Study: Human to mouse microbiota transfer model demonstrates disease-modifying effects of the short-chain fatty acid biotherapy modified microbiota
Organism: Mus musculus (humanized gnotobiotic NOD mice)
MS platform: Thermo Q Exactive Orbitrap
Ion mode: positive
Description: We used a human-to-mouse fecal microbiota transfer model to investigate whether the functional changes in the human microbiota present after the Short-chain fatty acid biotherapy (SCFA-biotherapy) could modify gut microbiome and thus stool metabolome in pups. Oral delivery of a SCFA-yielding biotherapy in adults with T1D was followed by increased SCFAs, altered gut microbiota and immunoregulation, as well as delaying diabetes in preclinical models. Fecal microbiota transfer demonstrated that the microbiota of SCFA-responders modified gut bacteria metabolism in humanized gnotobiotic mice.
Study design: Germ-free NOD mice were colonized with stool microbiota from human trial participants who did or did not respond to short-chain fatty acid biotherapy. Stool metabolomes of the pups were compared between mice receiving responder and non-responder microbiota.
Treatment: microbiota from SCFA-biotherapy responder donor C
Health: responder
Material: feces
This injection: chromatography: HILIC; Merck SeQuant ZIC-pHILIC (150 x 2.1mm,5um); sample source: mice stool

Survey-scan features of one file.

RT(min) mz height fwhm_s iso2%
5.97 309.1439 1.9e6 36 -
5.97 194.0819 1.7e6 58 -
5.97 231.1345 1.7e6 32 -
5.97 354.1546 1.7e6 32 -
5.97 228.1598 1.7e6 62 -
5.97 228.0692 1.5e6 61 -
5.97 293.1133 1.5e6 24 -
5.97 282.1467 1.5e6 13 -
5.97 323.1238 1.4e6 12 -
5.97 338.1598 1.4e6 20 -
5.97 239.1028 1.4e6 33 -
5.97 277.1183 1.4e6 25 -
5.97 383.1536 1.3e6 25 -
5.97 301.1401 1.2e6 13 -
5.97 128.0708 1.1e6 60 -
5.97 257.1137 1.1e6 68 -
5.97 217.1184 1.1e6 61 -
5.97 264.0868 1.1e6 101 -
5.97 301.1767 1.1e6 67 -
5.98 243.0868 4.3e6 93 -
5.98 226.1077 4.1e6 63 -
5.98 186.0766 4.1e6 78 -
5.98 241.0709 3.9e6 69 -
5.98 270.0976 3.9e6 102 -
5.98 269.1132 3.5e6 28 -
5.98 296.1127 3.1e6 97 -
5.98 236.0925 2.8e6 83 -
5.98 222.0767 2.8e6 81 -
5.98 211.1081 2.6e6 31 -
5.98 264.1232 2.1e6 55 -
5.98 263.1028 2.0e6 75 -
5.98 198.0767 1.9e6 95 -
5.98 312.1579 1.8e6 15 -
5.98 87.0442 1.8e6 57 -
5.98 258.0976 1.7e6 21 -
5.98 239.0745 1.3e6 9 -
5.98 186.1130 1.3e6 34 -
5.98 234.1340 1.3e6 35 -
5.98 149.0747 1.3e6 21 -
5.98 302.1032 1.1e6 19 -
5.98 314.1593 1.1e6 23 -
5.98 185.0814 1.1e6 19 -
6.00 203.1395 5.2e6 82 -
6.00 310.1285 4.3e6 75 -
6.00 196.0974 3.8e6 52 -
6.00 282.0971 2.1e6 27 -
6.00 202.1080 1.9e6 111 -
6.00 326.1595 1.8e6 29 -
6.00 281.0921 1.8e6 52 -
6.00 174.0765 1.6e6 74 -
6.00 189.0696 1.5e6 36 -
6.00 165.0550 1.5e6 33 -
6.00 274.1288 1.4e6 32 -
6.00 302.1228 1.3e6 25 -
6.00 227.0919 1.3e6 54 -
6.00 203.0920 1.2e6 27 -
6.00 166.0867 1.2e6 72 -
6.00 258.1455 1.0e6 43 -
6.01 268.1180 2.9e6 102 -
6.01 191.0920 2.7e6 65 -
6.01 252.0869 2.3e6 105 -
6.01 340.1386 1.8e6 47 -
6.01 314.1230 1.8e6 18 -
6.01 326.1233 1.7e6 89 -
6.01 235.0606 1.6e6 107 -
6.01 168.1234 1.6e6 29 -
6.01 154.0866 1.5e6 32 -
6.01 287.1611 1.4e6 74 -
6.01 262.1293 1.3e6 36 -
6.03 294.0972 4.8e6 53 -
6.03 254.1026 3.6e6 108 -
6.03 130.0865 2.9e6 66 -
6.03 342.1534 2.6e6 33 -
6.03 170.0816 2.1e6 111 -
6.03 213.0745 2.0e6 61 -
6.03 295.1289 2.0e6 28 -
6.03 248.0922 1.7e6 62 -
6.03 370.1493 1.6e6 53 -
6.03 313.1119 1.6e6 24 -
6.03 201.0764 1.6e6 64 -
6.03 152.0710 1.5e6 65 -
6.03 217.0643 1.4e6 24 -
6.03 368.1341 1.3e6 25 -
6.03 286.1279 1.1e6 43 -
6.03 304.1383 1.1e6 56 -
6.04 171.1132 3.5e6 92 -
6.04 286.1415 3.1e6 68 -
6.04 298.1279 2.8e6 35 -
6.04 158.0816 2.4e6 80 -
6.04 140.0709 2.1e6 74 -
6.04 284.1121 2.0e6 58 -
6.04 296.1486 1.8e6 27 -
6.04 229.1186 1.6e6 79 -
6.04 246.1342 1.2e6 92 -
6.04 138.0553 1.1e6 30 -
6.04 144.0659 1.0e6 56 -
6.06 225.1236 3.8e6 89 -
6.06 255.1335 2.6e6 83 -
6.06 262.1653 2.1e6 67 -
6.06 218.0927 1.8e6 28 -
